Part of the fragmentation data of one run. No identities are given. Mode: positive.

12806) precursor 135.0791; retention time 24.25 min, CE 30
m/z	Relative
84.0324	9.8
93.0453	100.0
94.0531	69.9
108.0435	7.4
135.0792	31.3

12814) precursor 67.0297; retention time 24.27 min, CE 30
m/z	Relative
65.0394	0.6
67.0299	100.0

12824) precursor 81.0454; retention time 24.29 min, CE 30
m/z	Relative
54.0347	100.0
81.0454	28.5

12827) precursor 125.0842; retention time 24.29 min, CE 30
m/z	Relative
79.0549	11.6
83.0501	7.9
83.0565	10.9
83.0609	24.1
84.0643	27.7
86.1195	7.7
101.1167	7.4
101.1413	7.5
125.0841	100.0

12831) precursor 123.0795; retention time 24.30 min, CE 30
m/z	Relative
82.0532	100.0

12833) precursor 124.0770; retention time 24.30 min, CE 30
m/z	Relative
83.0565	49.8
83.0611	100.0
116.1015	18.2

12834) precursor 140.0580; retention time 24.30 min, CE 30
m/z	Relative
57.0455	4.5
58.0295	100.0
69.9930	11.5
81.0216	37.4
99.0319	7.4
99.0558	23.7
122.0478	5.5
140.0581	71.8

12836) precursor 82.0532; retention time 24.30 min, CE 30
m/z	Relative
54.0346	44.7
54.9185	20.6
55.0379	63.4
80.0200	20.7
82.0531	100.0

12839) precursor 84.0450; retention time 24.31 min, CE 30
m/z	Relative
56.0503	35.9
84.0451	100.0

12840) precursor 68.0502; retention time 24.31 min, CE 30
m/z	Relative
67.0298	0.6
68.0268	8.2
68.0331	36.7
68.0502	100.0

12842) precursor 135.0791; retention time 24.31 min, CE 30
m/z	Relative
84.0324	10.4
93.0453	100.0
94.0531	72.6
108.0436	11.0
135.0793	35.1

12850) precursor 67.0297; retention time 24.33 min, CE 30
m/z	Relative
67.0298	100.0
67.0549	1.2

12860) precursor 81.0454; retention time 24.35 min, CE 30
m/z	Relative
54.0346	100.0
79.0549	4.2
81.0454	26.0

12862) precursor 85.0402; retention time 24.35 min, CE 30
m/z	Relative
56.0503	0.5
57.0342	1.9
57.0456	0.6
57.0535	1.8
57.0706	0.7
67.0550	1.8
68.0250	0.9
85.0403	100.0

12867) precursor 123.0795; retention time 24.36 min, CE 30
m/z	Relative
82.0532	100.0

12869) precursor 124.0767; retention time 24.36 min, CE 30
m/z	Relative
82.0531	38.0
83.0565	52.2
83.0609	100.0
85.8848	18.8
103.9907	17.9

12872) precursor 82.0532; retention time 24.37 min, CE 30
m/z	Relative
54.0345	53.4
55.0378	62.1
66.8843	15.3
67.0297	37.2
82.0531	100.0

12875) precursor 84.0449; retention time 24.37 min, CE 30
m/z	Relative
56.0503	35.6
84.0451	100.0

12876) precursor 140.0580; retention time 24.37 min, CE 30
m/z	Relative
58.0295	100.0
69.9930	11.7
81.0215	35.7
99.0319	7.3
99.0558	22.5
140.0581	73.6

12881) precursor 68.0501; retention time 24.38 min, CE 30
m/z	Relative
66.0426	0.7
68.0502	100.0

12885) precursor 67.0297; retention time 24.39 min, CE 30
m/z	Relative
67.0299	100.0
67.0549	1.3
67.0654	0.6

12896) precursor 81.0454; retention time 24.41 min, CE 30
m/z	Relative
54.0346	100.0
81.0454	29.5

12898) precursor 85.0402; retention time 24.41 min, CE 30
m/z	Relative
56.0502	0.6
57.0342	1.9
57.0455	0.6
57.0536	1.5
67.0549	1.4
85.0403	100.0

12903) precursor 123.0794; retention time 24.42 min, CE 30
m/z	Relative
82.0532	100.0

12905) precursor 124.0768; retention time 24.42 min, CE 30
m/z	Relative
83.0564	54.1
83.0610	100.0
85.8804	20.0
120.8574	15.0
121.1042	20.0

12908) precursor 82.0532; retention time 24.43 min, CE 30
m/z	Relative
54.0346	33.0
55.0379	93.7
67.0299	38.6
82.0532	100.0

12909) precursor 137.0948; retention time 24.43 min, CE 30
m/z	Relative
54.0346	24.7
55.0424	100.0
81.0704	4.9
91.0547	4.1
93.0705	4.0
95.0609	11.4
95.0859	4.7
96.0561	4.5
137.0949	28.0

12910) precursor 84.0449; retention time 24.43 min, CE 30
m/z	Relative
56.0502	34.6
84.0450	100.0

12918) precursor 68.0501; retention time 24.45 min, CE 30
m/z	Relative
66.0427	0.5
68.0502	100.0

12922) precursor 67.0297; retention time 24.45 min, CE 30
m/z	Relative
65.0393	0.6
67.0299	100.0

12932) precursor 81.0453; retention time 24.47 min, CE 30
m/z	Relative
54.0346	100.0
81.0453	29.8

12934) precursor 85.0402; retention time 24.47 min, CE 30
m/z	Relative
56.0502	0.6
57.0342	2.0
57.0454	0.6
57.0536	1.7
67.0550	1.6
68.0249	0.7
85.0403	100.0

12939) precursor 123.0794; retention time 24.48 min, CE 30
m/z	Relative
82.0532	100.0

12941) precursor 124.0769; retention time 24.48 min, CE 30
m/z	Relative
60.9348	21.3
83.0566	37.9
83.0610	100.0
121.1073	24.1

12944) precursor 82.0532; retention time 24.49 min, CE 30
m/z	Relative
53.9981	16.4
54.0346	34.5
55.0379	44.9
56.0350	15.8
56.9926	15.7
67.0298	28.1
82.0532	100.0

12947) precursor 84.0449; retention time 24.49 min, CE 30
m/z	Relative
56.0503	31.0
84.0451	100.0

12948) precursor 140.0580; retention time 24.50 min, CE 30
m/z	Relative
58.0295	100.0
69.9930	10.3
81.0216	33.3
99.0320	5.5
99.0558	20.5
140.0581	57.4

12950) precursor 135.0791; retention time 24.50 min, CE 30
m/z	Relative
84.0324	12.2
93.0453	100.0
94.0531	63.7
108.0435	8.9
135.0793	35.0

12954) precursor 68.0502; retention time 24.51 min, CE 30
m/z	Relative
67.0298	0.8
68.0267	8.5
68.0332	37.1
68.0502	100.0

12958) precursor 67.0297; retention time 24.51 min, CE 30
m/z	Relative
67.0298	100.0
67.0549	1.4

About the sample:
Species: Mus musculus
Mass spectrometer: Thermo Q Exactive HF-X Orbitrap
Sample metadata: extract: acetonitrile/methanol/water 4/4/2; treatment: fed (control); genotype: wild type; material: Liver; method: HILIC positive mode
Study: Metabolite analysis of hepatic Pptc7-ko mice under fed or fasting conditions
